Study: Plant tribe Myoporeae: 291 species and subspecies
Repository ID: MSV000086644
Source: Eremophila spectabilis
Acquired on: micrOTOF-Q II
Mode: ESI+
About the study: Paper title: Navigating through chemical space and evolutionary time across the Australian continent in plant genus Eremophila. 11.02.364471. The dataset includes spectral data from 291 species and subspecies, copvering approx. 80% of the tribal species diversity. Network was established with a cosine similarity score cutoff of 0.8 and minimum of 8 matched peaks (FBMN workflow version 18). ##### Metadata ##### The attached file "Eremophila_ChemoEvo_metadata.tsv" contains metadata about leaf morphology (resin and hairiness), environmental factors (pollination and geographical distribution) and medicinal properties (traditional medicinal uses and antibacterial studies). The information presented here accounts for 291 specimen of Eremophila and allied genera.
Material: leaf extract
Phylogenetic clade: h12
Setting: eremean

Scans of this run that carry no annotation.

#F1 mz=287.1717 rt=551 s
71.0544 ... 11.0
81.0732 ... 22.1
83.0852 ... 16.1
93.0701 ... 16.1
95.0848 ... 42.8
107.0851 ... 19.7
109.0994 ... 27.7
111.0818 ... 10.9
113.0947 ... 19.7
121.1010 ... 85.7
122.1031 ... 17.3
123.1176 ... 15.0
137.1328 ... 13.1
139.1182 ... 16.1
141.0907 ... 42.5
147.1165 ... 23.4
149.1345 ... 12.0
165.1250 ... 16.2
177.1618 ... 35.4
205.1612 ... 16.2
223.1685 ... 100.0
224.1725 ... 26.0

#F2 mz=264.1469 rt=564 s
93.0661 ... 4.9
105.0695 ... 3.9
121.0621 ... 4.7
135.0879 ... 3.3
147.0804 ... 4.0
149.0591 ... 10.2
149.1320 ... 6.8
159.0892 ... 3.0
163.0747 ... 4.8
173.0974 ... 3.4
173.1320 ... 6.4
177.0895 ... 4.4
187.1008 ... 4.3
205.0855 ... 100.0
206.0881 ... 10.4
247.1318 ... 6.5
248.1279 ... 3.8

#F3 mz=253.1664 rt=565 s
69.0713 ... 16.1
79.0564 ... 16.2
81.0690 ... 19.7
83.0863 ... 23.8
93.0699 ... 23.6
95.0863 ... 29.9
105.0711 ... 20.9
107.0859 ... 29.8
109.0645 ... 16.4
109.1039 ... 14.3
119.0862 ... 19.8
121.0996 ... 18.6
123.0794 ... 23.3
133.1015 ... 27.9
135.0811 ... 100.0
136.0824 ... 14.5
147.1178 ... 14.3
149.0961 ... 21.6
161.0964 ... 52.8
175.1083 ... 15.6
191.1464 ... 25.8
205.1607 ... 14.7

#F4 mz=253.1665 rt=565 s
69.0703 ... 15.3
81.0688 ... 18.2
83.0866 ... 21.4
93.0697 ... 13.7
95.0861 ... 15.3
105.0691 ... 11.5
107.0852 ... 19.3
109.1005 ... 15.6
113.0944 ... 10.0
119.0860 ... 14.3
123.0801 ... 15.6
131.0859 ... 9.6
133.1006 ... 16.5
135.0808 ... 100.0
136.0819 ... 10.2
145.1007 ... 15.1
146.0712 ... 9.1
147.1140 ... 11.3
149.0960 ... 14.5
149.1325 ... 10.4
161.0951 ... 47.2
191.1420 ... 27.1

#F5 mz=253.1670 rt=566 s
69.0715 ... 8.8
81.0705 ... 11.5
83.0858 ... 25.0
85.0296 ... 11.2
93.0694 ... 12.8
95.0854 ... 26.5
105.0707 ... 10.2
107.0873 ... 16.9
113.0961 ... 12.1
119.0863 ... 11.7
121.1030 ... 8.5
123.0806 ... 12.3
133.1015 ... 12.0
135.0814 ... 100.0
136.0824 ... 11.6
145.1003 ... 13.2
149.0971 ... 14.5
161.0969 ... 64.3
162.1001 ... 9.7
173.1322 ... 8.5
191.1442 ... 33.4
192.1481 ... 10.7

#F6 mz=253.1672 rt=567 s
69.0710 ... 6.6
81.0697 ... 6.6
83.0860 ... 16.6
85.0282 ... 8.4
93.0700 ... 7.8
95.0853 ... 19.3
105.0702 ... 5.9
107.0854 ... 12.2
113.0963 ... 10.1
119.0863 ... 8.0
123.0812 ... 9.3
133.1007 ... 9.6
135.0812 ... 100.0
136.0844 ... 11.6
145.1027 ... 10.5
149.0963 ... 14.5
161.0963 ... 51.1
173.1317 ... 6.3
175.1121 ... 6.3
191.1432 ... 25.6
192.1477 ... 7.5
193.1577 ... 5.9

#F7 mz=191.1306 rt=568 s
67.0563 ... 22.7
69.0703 ... 35.8
79.0548 ... 53.2
81.0702 ... 55.5
91.0544 ... 78.5
93.0709 ... 80.5
95.0873 ... 41.8
105.0698 ... 59.7
107.0854 ... 100.0
109.0657 ... 27.0
119.0889 ... 29.5
131.0852 ... 64.9
133.0695 ... 30.2
133.0997 ... 46.2
134.1082 ... 27.7
145.1006 ... 34.2
147.0805 ... 24.3
147.1179 ... 44.8
149.0962 ... 39.0
161.1003 ... 51.0
161.1311 ... 24.8
176.1168 ... 23.5

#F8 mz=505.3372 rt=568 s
113.0969 ... 24.0
135.0810 ... 19.6
161.0976 ... 11.3
191.1429 ... 8.5
215.1450 ... 4.9
217.1605 ... 11.1
233.1524 ... 3.4
235.1700 ... 18.7
236.1696 ... 3.2
251.1639 ... 3.4
253.1799 ... 100.0
254.1835 ... 17.1

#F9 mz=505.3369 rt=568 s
113.0966 ... 23.2
135.0809 ... 19.5
161.0958 ... 11.3
191.1439 ... 7.8
215.1438 ... 5.7
217.1584 ... 9.3
235.1680 ... 19.2
253.1801 ... 100.0
254.1838 ... 16.5

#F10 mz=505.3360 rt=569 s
113.0969 ... 21.0
135.0806 ... 21.6
161.0972 ... 9.5
191.1424 ... 7.4
215.1431 ... 4.0
217.1579 ... 10.3
235.1695 ... 15.4
253.1796 ... 100.0
254.1836 ... 14.5

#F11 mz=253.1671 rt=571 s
69.0699 ... 7.1
83.0861 ... 13.1
85.0282 ... 7.8
91.0541 ... 4.5
93.0704 ... 7.5
95.0854 ... 17.6
105.0697 ... 4.8
107.0860 ... 8.8
113.0964 ... 8.1
119.0853 ... 6.5
121.1019 ... 5.9
123.0802 ... 10.0
133.1014 ... 7.1
135.0806 ... 100.0
136.0844 ... 6.6
145.1016 ... 6.3
149.0964 ... 12.1
161.0963 ... 44.7
162.1002 ... 5.5
175.1107 ... 5.3
191.1431 ... 16.0
192.1468 ... 5.9

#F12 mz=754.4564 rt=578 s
203.1495 ... 5.6
315.1932 ... 5.7
333.2012 ... 23.7
333.3038 ... 3.0
334.2130 ... 8.7
351.2174 ... 100.0
352.2251 ... 19.5
353.2179 ... 8.0
368.2310 ... 4.0
386.2536 ... 75.5
387.2529 ... 16.0
391.2099 ... 3.3
